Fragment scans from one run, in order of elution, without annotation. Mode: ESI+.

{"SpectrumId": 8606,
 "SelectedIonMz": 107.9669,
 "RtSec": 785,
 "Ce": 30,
 "mz_values": [80.049, 97.116],
 "intensity_values": [0.74, 1.00]}

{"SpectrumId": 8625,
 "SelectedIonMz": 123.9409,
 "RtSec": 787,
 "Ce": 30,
 "mz_values": [80.050, 96.045, 100.937],
 "intensity_values": [0.99, 1.00, 0.69]}

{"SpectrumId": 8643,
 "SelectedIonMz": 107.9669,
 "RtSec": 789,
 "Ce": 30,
 "mz_values": [60.969, 60.972, 76.015, 80.050],
 "intensity_values": [0.51, 0.49, 0.51, 1.00]}

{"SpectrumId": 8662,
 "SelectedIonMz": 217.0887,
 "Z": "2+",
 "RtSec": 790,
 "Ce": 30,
 "mz_values": [53.039, 95.049, 96.052, 105.045, 106.048, 142.996, 144.000, 160.022, 161.026, 217.090],
 "intensity_values": [0.06, 0.19, 0.24, 0.05, 0.12, 0.67, 1.00, 0.41, 0.69, 0.13]}

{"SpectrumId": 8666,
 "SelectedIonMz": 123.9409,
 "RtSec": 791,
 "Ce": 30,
 "mz_values": [83.061, 96.044],
 "intensity_values": [0.64, 1.00]}

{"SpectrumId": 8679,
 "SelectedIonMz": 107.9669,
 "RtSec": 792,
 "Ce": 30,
 "mz_values": [80.050, 82.623, 95.597],
 "intensity_values": [1.00, 0.43, 0.46]}

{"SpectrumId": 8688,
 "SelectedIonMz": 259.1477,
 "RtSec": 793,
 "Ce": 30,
 "mz_values": [59.178, 62.739, 146.061, 147.511, 154.970, 215.108, 219.702, 219.723],
 "intensity_values": [0.08, 0.09, 0.10, 0.09, 1.00, 0.09, 0.19, 0.12]}

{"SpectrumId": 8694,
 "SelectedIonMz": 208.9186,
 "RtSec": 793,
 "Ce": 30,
 "mz_values": [90.011, 116.100, 123.941],
 "intensity_values": [0.07, 0.07, 1.00]}

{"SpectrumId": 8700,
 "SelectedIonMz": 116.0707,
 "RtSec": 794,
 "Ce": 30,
 "mz_values": [70.065, 116.071],
 "intensity_values": [1.00, 0.27]}

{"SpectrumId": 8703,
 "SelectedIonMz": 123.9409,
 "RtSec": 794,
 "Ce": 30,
 "mz_values": [80.049, 96.044],
 "intensity_values": [0.69, 1.00]}

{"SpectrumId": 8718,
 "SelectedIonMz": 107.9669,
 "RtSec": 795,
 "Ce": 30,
 "mz_values": [67.269, 74.965],
 "intensity_values": [1.00, 0.96]}

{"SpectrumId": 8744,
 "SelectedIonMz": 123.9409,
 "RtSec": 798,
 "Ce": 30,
 "mz_values": [80.049, 83.061, 93.894, 96.044, 113.864],
 "intensity_values": [0.65, 1.00, 0.55, 0.55, 0.50]}

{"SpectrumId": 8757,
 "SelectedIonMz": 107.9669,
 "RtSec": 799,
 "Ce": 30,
 "mz_values": [77.118, 80.049, 86.596, 104.010],
 "intensity_values": [0.54, 1.00, 0.57, 0.48]}

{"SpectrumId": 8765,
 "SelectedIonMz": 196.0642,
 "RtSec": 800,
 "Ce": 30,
 "mz_values": [81.070, 84.044, 95.086, 196.064],
 "intensity_values": [0.33, 0.36, 0.39, 1.00]}

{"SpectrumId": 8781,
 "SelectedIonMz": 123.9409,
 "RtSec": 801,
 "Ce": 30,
 "mz_values": [96.044, 100.013, 111.991],
 "intensity_values": [1.00, 0.72, 0.69]}

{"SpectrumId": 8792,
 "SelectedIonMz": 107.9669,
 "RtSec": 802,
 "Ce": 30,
 "mz_values": [50.109, 62.637, 67.241, 80.049, 90.136, 92.528],
 "intensity_values": [0.41, 0.46, 0.42, 1.00, 0.45, 0.46]}

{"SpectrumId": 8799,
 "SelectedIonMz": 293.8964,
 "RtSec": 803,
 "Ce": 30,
 "mz_values": [87.909, 119.915, 123.941, 146.443, 150.231, 150.765, 222.293, 277.444],
 "intensity_values": [0.04, 0.04, 1.00, 0.04, 0.04, 0.04, 0.05, 0.05]}

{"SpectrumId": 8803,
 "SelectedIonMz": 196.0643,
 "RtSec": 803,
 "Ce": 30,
 "mz_values": [81.070, 84.045, 95.086, 196.065],
 "intensity_values": [0.32, 0.49, 0.40, 1.00]}

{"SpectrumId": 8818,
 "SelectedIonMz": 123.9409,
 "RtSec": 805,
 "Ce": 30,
 "mz_values": [59.963, 87.883, 96.044],
 "intensity_values": [0.66, 0.77, 1.00]}

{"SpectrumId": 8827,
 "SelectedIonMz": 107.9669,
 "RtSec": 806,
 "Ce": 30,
 "mz_values": [50.263, 64.516, 76.404, 80.049],
 "intensity_values": [0.67, 0.64, 0.75, 1.00]}

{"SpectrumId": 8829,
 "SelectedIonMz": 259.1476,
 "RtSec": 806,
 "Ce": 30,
 "mz_values": [59.571, 68.227, 73.790, 145.726, 154.969, 166.174, 178.822],
 "intensity_values": [0.09, 0.08, 0.10, 0.09, 1.00, 0.09, 0.09]}

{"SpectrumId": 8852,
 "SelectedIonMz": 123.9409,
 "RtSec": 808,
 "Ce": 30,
 "mz_values": [74.988],
 "intensity_values": [1.00]}

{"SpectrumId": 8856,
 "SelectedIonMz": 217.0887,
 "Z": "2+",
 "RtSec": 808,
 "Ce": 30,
 "mz_values": [54.042, 57.070, 95.049, 96.053, 106.048, 142.996, 143.999, 160.022, 161.026, 217.090],
 "intensity_values": [0.06, 0.18, 0.20, 0.26, 0.14, 0.86, 1.00, 0.57, 0.79, 0.15]}

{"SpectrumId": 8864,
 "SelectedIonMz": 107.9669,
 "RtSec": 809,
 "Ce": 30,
 "mz_values": [71.903, 80.050, 99.997],
 "intensity_values": [0.76, 1.00, 0.74]}

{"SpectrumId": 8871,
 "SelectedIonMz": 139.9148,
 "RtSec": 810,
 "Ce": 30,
 "mz_values": [50.328, 61.471, 74.527, 121.973],
 "intensity_values": [1.00, 0.71, 0.71, 0.77]}

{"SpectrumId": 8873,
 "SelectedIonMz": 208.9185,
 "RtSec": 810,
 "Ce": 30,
 "mz_values": [84.564, 86.356, 111.545, 123.941],
 "intensity_values": [0.07, 0.08, 0.08, 1.00]}

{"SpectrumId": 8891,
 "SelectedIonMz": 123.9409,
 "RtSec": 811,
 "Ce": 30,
 "mz_values": [80.050, 83.061, 96.045, 110.848, 121.037],
 "intensity_values": [0.68, 0.84, 1.00, 0.50, 0.54]}

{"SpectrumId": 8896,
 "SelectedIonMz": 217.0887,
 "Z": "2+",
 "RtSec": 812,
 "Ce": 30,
 "mz_values": [53.039, 57.070, 95.049, 96.053, 106.048, 142.996, 144.000, 160.022, 161.026, 217.089],
 "intensity_values": [0.04, 0.16, 0.18, 0.24, 0.11, 0.79, 1.00, 0.60, 0.81, 0.16]}

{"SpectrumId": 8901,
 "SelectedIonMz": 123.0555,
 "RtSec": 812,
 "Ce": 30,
 "mz_values": [80.050, 123.055],
 "intensity_values": [0.11, 1.00]}

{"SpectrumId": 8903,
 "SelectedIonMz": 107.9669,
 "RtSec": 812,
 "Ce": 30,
 "mz_values": [80.049],
 "intensity_values": [1.00]}

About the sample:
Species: Arabidopsis thaliana
Instrument: Thermo Q Exactive HF hybrid Orbitrap
Method: HILIC amide, positive mode
Material: plant tissue
Project: Arabidopsis Nit1 knockout metabolomics
Repository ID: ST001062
